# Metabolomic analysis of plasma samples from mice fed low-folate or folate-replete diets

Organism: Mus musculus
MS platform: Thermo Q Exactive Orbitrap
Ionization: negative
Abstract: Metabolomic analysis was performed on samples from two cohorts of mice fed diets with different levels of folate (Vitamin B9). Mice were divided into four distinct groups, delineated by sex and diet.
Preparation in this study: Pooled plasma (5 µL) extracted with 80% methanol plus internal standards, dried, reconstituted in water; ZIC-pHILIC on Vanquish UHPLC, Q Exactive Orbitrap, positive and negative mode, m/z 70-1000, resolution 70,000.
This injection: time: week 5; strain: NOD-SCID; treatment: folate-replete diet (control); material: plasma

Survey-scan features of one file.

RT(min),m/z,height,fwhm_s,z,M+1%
8.62,252.942,5.8e4,7,-,-
8.62,986.469,5.4e4,12,-,-
8.62,995.018,5.2e4,8,-,-
8.62,256.048,4.9e4,11,-,-
8.62,370.869,4.6e4,9,-,-
8.62,479.890,3.8e4,8,-,-
8.62,990.689,3.7e4,11,-,-
8.62,159.846,3.5e4,11,-,-
8.62,334.914,3.5e4,6,-,-
8.62,282.778,3.4e4,6,-,-
8.62,328.757,3.0e4,9,-,-
8.64,146.867,2.3e5,9,-,-
8.64,132.887,2.1e5,8,-,-
8.64,108.902,9.0e4,15,-,-
8.64,464.982,7.8e4,6,-,-
8.64,419.934,6.9e4,11,-,-
8.64,794.551,6.0e4,18,-,-
8.64,161.843,5.3e4,11,-,-
8.64,148.864,5.3e4,12,-,-
8.64,387.004,4.9e4,9,-,-
8.64,134.884,4.8e4,7,-,-
8.64,272.796,4.7e4,14,-,-
8.64,320.093,4.6e4,7,-,-
8.64,294.994,4.2e4,13,-,-
8.64,437.905,4.0e4,13,-,-
8.64,199.954,3.7e4,11,-,-
8.64,384.973,3.3e4,8,-,-
8.64,379.947,2.6e4,11,-,-
8.66,438.986,1.9e5,8,1,23
8.66,549.058,1.2e5,7,1,25
8.66,363.004,9.9e4,8,-,-
8.66,792.538,9.8e4,13,1,53
8.66,275.054,9.6e4,12,-,-
8.66,396.985,9.6e4,9,-,-
8.66,868.554,9.0e4,9,-,-
8.66,306.014,7.2e4,18,-,-
8.66,88.004,7.2e4,17,-,-
8.66,437.989,6.3e4,8,-,-
8.66,164.837,5.9e4,19,-,-
8.66,284.030,5.7e4,11,-,-
8.66,342.132,5.6e4,14,-,-
8.66,110.899,5.5e4,14,-,-
8.66,262.784,4.6e4,8,-,-
8.66,131.072,3.3e4,17,-,-
8.66,125.061,2.7e4,16,-,-
8.68,471.080,2.2e5,8,-,-
8.68,507.057,2.0e5,7,1,43
8.68,470.084,1.3e5,7,-,-
8.68,152.884,1.2e5,16,-,-
8.68,290.089,8.2e4,8,-,-
8.68,363.973,7.5e4,15,-,-
8.68,548.061,7.2e4,5,-,-
8.68,154.881,6.5e4,14,-,-
8.68,303.121,5.4e4,11,-,-
8.68,888.221,4.9e4,8,-,-
8.68,285.062,4.4e4,6,-,-
8.68,233.044,4.4e4,27,-,-
8.68,84.009,4.2e4,105,-,-
8.68,285.115,4.2e4,10,-,-
8.68,822.571,4.1e4,14,-,-
8.68,86.025,3.6e4,35,-,-
8.68,221.806,3.1e4,20,-,-
8.70,160.842,1.8e5,18,-,-
8.70,71.014,1.8e5,6,-,-
8.70,150.887,1.4e5,15,-,-
8.70,284.034,1.1e5,9,-,-
8.70,506.060,9.3e4,7,-,-
8.70,189.089,9.2e4,9,-,-
8.70,303.234,7.0e4,111,-,-
8.70,141.056,3.6e4,115,-,-
8.70,94.984,2.6e4,7,-,-
8.72,162.840,1.7e5,19,-,-
8.72,217.019,1.2e5,21,-,-
8.72,250.094,1.1e5,9,-,-
8.72,807.565,8.4e4,8,-,-
8.72,202.073,4.2e4,14,-,-
8.72,285.035,3.7e4,8,-,-
8.72,217.115,3.4e4,19,-,-
8.72,796.550,3.4e4,11,-,-
8.74,195.811,3.1e5,23,-,-
8.74,134.895,2.8e5,21,-,-
8.74,199.806,2.2e5,10,-,-
8.74,160.062,8.7e4,15,-,-
8.74,340.990,5.9e4,9,-,-
8.74,201.803,5.5e4,9,-,-
8.74,211.974,4.5e4,5,-,-
8.74,216.946,3.8e4,14,-,-
8.74,239.060,3.7e4,15,-,-
8.74,468.154,3.0e4,8,-,-
8.76,215.044,2.7e5,36,-,-
8.76,215.042,2.3e5,35,-,-
8.76,176.827,1.6e5,12,-,-
8.76,136.892,1.1e5,22,-,-
8.76,214.949,1.1e5,23,-,-
8.76,218.811,9.9e4,25,-,-
8.76,215.017,9.1e4,24,-,-
8.76,215.056,5.6e4,12,-,-
8.76,83.014,5.3e4,6,-,-
8.76,117.056,4.0e4,21,-,-
8.76,476.925,3.7e4,6,-,-
8.76,223.009,2.6e4,10,-,-
8.78,275.000,1.7e5,15,-,-
8.78,425.065,1.7e5,10,-,-
8.78,220.808,1.2e5,13,-,-
8.78,216.810,1.0e5,14,-,-
8.78,116.973,7.5e4,7,-,-
8.78,217.808,6.5e4,13,-,-
8.78,403.083,4.9e4,9,-,-
8.78,149.010,3.7e4,20,-,-
8.78,213.972,3.6e4,5,-,-
8.78,271.228,2.8e4,10,-,-
8.80,323.080,2.4e5,23,1,14
8.80,257.820,8.6e4,9,-,-
8.80,218.807,7.7e4,34,-,-
8.80,322.084,7.3e4,20,-,-
8.80,418.967,5.8e4,12,-,-
8.80,424.069,5.1e4,9,-,-
8.80,297.244,5.0e4,36,-,-
8.80,257.034,4.8e4,19,-,-
8.80,128.973,4.2e4,5,-,-
8.80,256.990,3.8e4,10,-,-
8.80,96.009,3.0e4,9,-,-
8.80,160.992,3.0e4,16,-,-
8.80,144.067,2.7e4,8,-,-
8.82,176.010,2.8e5,7,-,-
8.82,217.039,1.3e5,16,-,-
8.82,255.823,1.0e5,8,-,-
8.82,276.997,7.6e4,19,-,-
8.82,224.013,6.7e4,13,-,-
8.82,370.989,4.3e4,12,-,-
8.82,171.835,4.1e4,6,-,-
8.82,72.009,4.0e4,7,-,-
8.82,127.015,3.3e4,9,-,-
8.82,100.041,3.1e4,14,-,-
8.82,127.052,2.9e4,8,-,-
8.84,200.054,1.6e5,9,-,-
8.84,215.019,9.9e4,12,-,-
8.84,178.007,8.0e4,7,-,-
8.84,214.019,6.0e4,8,-,-
8.84,888.023,4.7e4,7,-,-
8.84,329.140,4.7e4,7,-,-
8.84,217.072,4.3e4,23,-,-
8.84,118.055,3.2e4,10,-,-
8.86,259.092,1.1e5,6,-,-
8.86,212.055,9.6e4,8,-,-
8.86,251.919,5.2e4,8,-,-
8.86,807.108,5.1e4,9,-,-
8.86,200.042,3.9e4,10,-,-
8.86,166.059,3.1e4,12,-,-
8.86,200.175,2.9e4,12,-,-
8.88,306.101,2.8e5,12,1,17
8.88,303.126,2.2e5,13,-,-
8.88,212.021,1.9e5,10,-,-
8.88,74.025,1.5e5,13,-,-
8.88,295.103,1.2e5,7,-,-
8.88,305.105,6.1e4,15,-,-
8.88,161.010,5.9e4,28,-,-
8.88,412.104,4.4e4,12,-,-
8.88,122.033,3.9e4,27,-,-
8.88,437.989,3.0e4,7,-,-
8.88,133.014,2.8e4,10,-,-
8.88,292.017,2.8e4,8,-,-
8.88,189.041,2.7e4,10,-,-
8.88,185.046,2.5e4,9,-,-
8.90,177.041,1.8e5,15,-,-
8.90,271.103,1.4e5,10,-,-
8.90,331.114,1.3e5,10,-,-
8.90,110.073,1.1e5,16,-,-
8.90,888.121,8.0e4,13,-,-
8.90,365.151,7.0e4,9,-,-
8.90,347.076,5.9e4,20,-,-
8.90,221.033,5.5e4,12,-,-
8.90,887.820,5.4e4,13,-,-
8.90,375.155,5.0e4,8,-,-
8.90,544.158,3.8e4,8,-,-
8.90,185.119,3.6e4,10,-,-
8.90,236.174,2.6e4,12,-,-
8.92,188.021,1.7e5,12,-,-
8.92,411.166,1.1e5,9,-,-
8.92,340.126,8.5e4,12,-,-
8.92,294.070,6.6e4,13,-,-
8.92,378.074,6.2e4,23,-,-
8.92,152.996,6.1e4,13,-,-
8.92,335.130,5.4e4,15,-,-
8.92,221.183,5.0e4,17,-,-
8.93,155.060,1.6e5,17,-,-
8.93,292.073,1.6e5,13,-,-
8.93,136.052,1.2e5,13,-,-
8.93,316.126,1.0e5,12,-,-
8.93,436.161,7.8e4,13,-,-
8.93,328.029,5.9e4,14,-,-
8.93,190.018,5.8e4,15,-,-
8.93,78.959,5.0e4,14,-,-
8.93,127.040,4.3e4,113,-,-
8.93,302.102,4.2e4,8,-,-
8.93,397.081,4.1e4,24,-,-
8.93,241.218,4.1e4,19,-,-
8.95,137.036,1.6e5,20,-,-
8.95,316.117,1.1e5,13,-,-
8.95,112.052,1.0e5,13,-,-
8.95,192.989,6.5e4,19,-,-
8.95,866.560,4.7e4,14,-,-
8.95,329.097,4.4e4,12,-,-
8.95,94.984,4.2e4,10,-,-
8.95,77.970,4.1e4,21,-,-
8.95,169.124,4.0e4,40,-,-
8.95,135.971,3.4e4,22,-,-
8.95,308.118,3.0e4,8,-,-
8.97,328.118,2.1e5,10,-,-
8.97,343.138,1.9e5,19,-,-
8.97,341.151,1.8e5,14,1,15
8.97,162.077,1.3e5,22,-,-
8.97,226.049,1.0e5,10,-,-
8.97,299.026,7.6e4,7,-,-
8.97,103.999,7.3e4,107,-,-
8.97,205.036,5.0e4,9,-,-
8.97,177.093,3.6e4,15,-,-
8.97,843.566,2.9e4,6,-,-
8.97,125.098,2.8e4,8,-,-
8.97,141.067,2.6e4,14,-,-
8.99,162.071,2.8e5,17,-,-
8.99,382.105,2.3e5,9,-,-
8.99,83.014,1.0e5,14,-,-
8.99,185.056,8.8e4,22,-,-
8.99,118.080,7.6e4,10,-,-
8.99,436.082,5.6e4,10,-,-
8.99,377.003,5.0e4,7,-,-
8.99,153.093,4.5e4,26,-,-
8.99,305.097,3.9e4,7,-,-
8.99,126.056,3.7e4,24,-,-
8.99,299.088,3.4e4,7,-,-
8.99,111.045,3.3e4,30,-,-
8.99,367.070,3.2e4,9,-,-
8.99,153.067,3.1e4,16,-,-
9.01,439.150,2.4e5,13,1,27
9.01,165.020,2.3e5,7,-,-
9.01,212.066,2.1e5,12,-,-
9.01,224.066,1.7e5,13,-,-
9.01,379.070,1.6e5,37,-,-
9.01,352.095,1.5e5,9,-,-
9.01,152.044,8.0e4,15,-,-
9.01,520.158,7.2e4,15,-,-
9.01,215.056,6.6e4,16,-,-
9.01,118.041,4.8e4,33,-,-
9.01,245.115,4.0e4,22,-,-
9.01,807.201,3.9e4,13,-,-
9.01,116.080,3.5e4,12,-,-
9.01,986.691,2.8e4,10,-,-
9.03,92.048,1.7e5,12,-,-
9.03,187.062,7.8e4,74,-,-
9.03,170.083,4.9e4,98,-,-
9.03,297.245,4.6e4,23,-,-
9.03,258.048,4.3e4,17,-,-
9.05,125.900,3.1e5,21,-,-
9.05,176.045,2.5e5,21,-,-
9.05,83.014,1.1e5,7,-,-
9.05,157.051,1.0e5,126,-,-
9.05,268.104,8.0e4,8,-,-
9.05,217.020,7.5e4,10,-,-
9.05,464.097,7.3e4,23,-,-
9.05,214.952,5.5e4,14,-,-
9.05,222.805,4.9e4,38,-,-
9.05,319.107,4.8e4,10,-,-
9.05,872.606,4.0e4,10,-,-
9.05,127.021,4.0e4,15,-,-
9.07,198.050,5.3e4,14,-,-
9.07,366.920,4.7e4,22,-,-
9.07,248.066,4.0e4,21,-,-
9.07,125.018,3.9e4,12,-,-
9.07,323.099,3.6e4,13,-,-
9.07,205.072,3.1e4,26,-,-
9.09,215.019,9.0e4,6,-,-
9.09,217.812,5.2e4,26,-,-
9.09,117.056,3.8e4,8,-,-
9.11,118.981,1.8e5,20,-,-
9.11,153.017,1.7e5,16,-,-
9.11,307.085,1.5e5,12,-,-
9.11,139.985,1.2e5,16,-,-
9.11,462.098,1.2e5,21,-,-
9.11,278.982,9.0e4,21,-,-
9.11,159.067,7.3e4,62,-,-
9.11,247.064,6.3e4,8,-,-
9.11,219.809,6.0e4,12,-,-
9.11,220.813,4.3e4,10,-,-
9.11,465.305,3.9e4,28,-,-
9.11,144.046,3.5e4,34,-,-
9.11,384.121,3.5e4,16,-,-
9.11,157.032,3.3e4,9,-,-
9.11,264.024,3.1e4,10,-,-
9.13,555.157,2.4e5,15,-,-
9.13,217.038,2.3e5,20,1,11
9.13,169.099,2.2e5,24,-,-
9.13,149.046,1.3e5,19,-,-
9.13,218.812,1.2e5,13,-,-
9.13,385.117,1.2e5,22,-,-
9.13,216.811,1.2e5,7,-,-
9.13,148.991,1.2e5,16,-,-
9.13,349.163,9.6e4,17,-,-
9.13,127.021,6.6e4,9,-,-
9.13,214.811,6.4e4,13,-,-
9.13,201.039,6.0e4,10,-,-
9.13,215.812,5.3e4,15,-,-
9.13,294.014,5.1e4,10,-,-
9.13,306.089,4.7e4,9,-,-
9.13,173.832,4.4e4,9,-,-
9.13,171.835,4.4e4,13,-,-
9.13,211.084,4.2e4,13,-,-
9.13,185.119,3.1e4,76,-,-
9.13,141.020,2.8e4,19,-,-
9.15,205.053,1.8e5,24,-,-
9.15,141.017,1.7e5,15,-,-
9.15,401.077,1.6e5,13,-,-
9.15,99.009,1.3e5,9,-,-
9.15,221.013,8.9e4,17,-,-
9.15,261.060,8.0e4,13,-,-
9.15,72.993,7.9e4,16,-,-
9.15,269.088,6.0e4,10,-,-
9.15,91.778,5.8e4,20,-,-
9.15,187.042,5.4e4,14,-,-
9.15,223.009,4.9e4,17,-,-
9.15,227.794,4.6e4,43,-,-
9.15,217.041,4.4e4,6,-,-
9.15,92.022,4.3e4,58,-,-
9.15,203.093,4.1e4,9,-,-
9.15,187.098,3.7e4,5,-,-
9.15,217.808,3.5e4,15,-,-
9.15,138.056,3.4e4,33,-,-
9.15,371.067,2.6e4,7,-,-
9.17,95.014,3.1e5,19,-,-
9.17,444.087,3.0e5,16,-,-
9.17,225.796,1.9e5,43,-,-
9.17,549.057,1.3e5,14,-,-
9.17,239.023,1.2e5,34,-,-
9.17,390.145,1.1e5,14,-,-
9.17,427.073,1.0e5,13,-,-
9.17,569.153,7.1e4,9,-,-
9.17,541.072,6.6e4,15,-,-
9.17,298.990,6.5e4,13,-,-
9.17,248.058,5.8e4,16,-,-
9.17,381.103,5.7e4,8,-,-
9.17,300.113,5.1e4,23,-,-
9.17,490.979,4.8e4,14,-,-
9.17,280.980,4.7e4,20,-,-
9.17,625.150,4.7e4,12,-,-
9.17,299.099,4.5e4,9,-,-
9.17,221.183,4.5e4,79,-,-
9.17,325.185,4.4e4,8,-,-
9.17,214.073,4.3e4,16,-,-
9.17,125.061,4.0e4,10,-,-
9.17,295.229,2.8e4,10,-,-
9.19,223.799,2.5e5,60,-,-
9.19,125.025,1.4e5,21,-,-
9.19,554.161,1.3e5,12,-,-
9.19,523.061,1.1e5,12,-,-
9.19,265.020,8.8e4,24,-,-
9.19,97.030,8.6e4,21,-,-
9.19,247.131,7.9e4,12,-,-
9.19,242.052,6.7e4,26,-,-
9.19,393.103,6.7e4,14,-,-
9.19,116.935,6.4e4,54,-,-
9.19,324.119,6.2e4,10,-,-
9.19,556.160,5.6e4,19,-,-
9.19,870.593,4.7e4,142,-,-
9.19,366.924,3.6e4,13,-,-
9.21,145.055,1.6e5,13,-,-
9.21,83.014,1.2e5,7,-,-
9.21,116.929,1.1e5,14,-,-
9.21,417.189,7.8e4,12,-,-
9.21,473.240,7.4e4,19,-,-
9.21,314.100,6.6e4,10,-,-
9.21,238.987,5.1e4,20,-,-
9.21,204.056,4.7e4,31,-,-
9.21,356.088,4.7e4,6,-,-
9.21,370.988,4.7e4,16,-,-
9.21,277.145,4.4e4,41,-,-
9.21,342.997,4.3e4,21,-,-
9.21,283.022,3.7e4,21,-,-
9.21,186.116,3.5e4,30,-,-
9.21,221.806,3.4e4,8,-,-
9.22,438.986,2.6e5,14,1,19
9.22,221.801,1.8e5,57,-,-
9.22,187.109,1.2e5,10,-,-
9.22,249.047,1.0e5,9,-,-
9.22,235.032,9.4e4,7,-,-
9.22,437.989,6.5e4,20,-,-
9.22,86.025,4.9e4,19,-,-
9.22,159.078,4.5e4,8,-,-
9.22,257.034,4.1e4,12,-,-
9.22,548.060,3.8e4,14,-,-
9.22,420.975,3.7e4,13,-,-
9.22,141.067,3.5e4,7,-,-
9.22,261.048,3.2e4,7,-,-
9.22,227.129,3.0e4,14,-,-
9.24,367.083,2.6e5,15,1,17
9.24,108.013,2.6e5,8,-,-
9.24,288.076,2.1e5,9,-,-
9.24,535.157,1.6e5,10,1,24
9.24,227.066,1.5e5,9,-,-
9.24,213.050,8.7e4,10,-,-
9.24,329.097,6.4e4,8,-,-
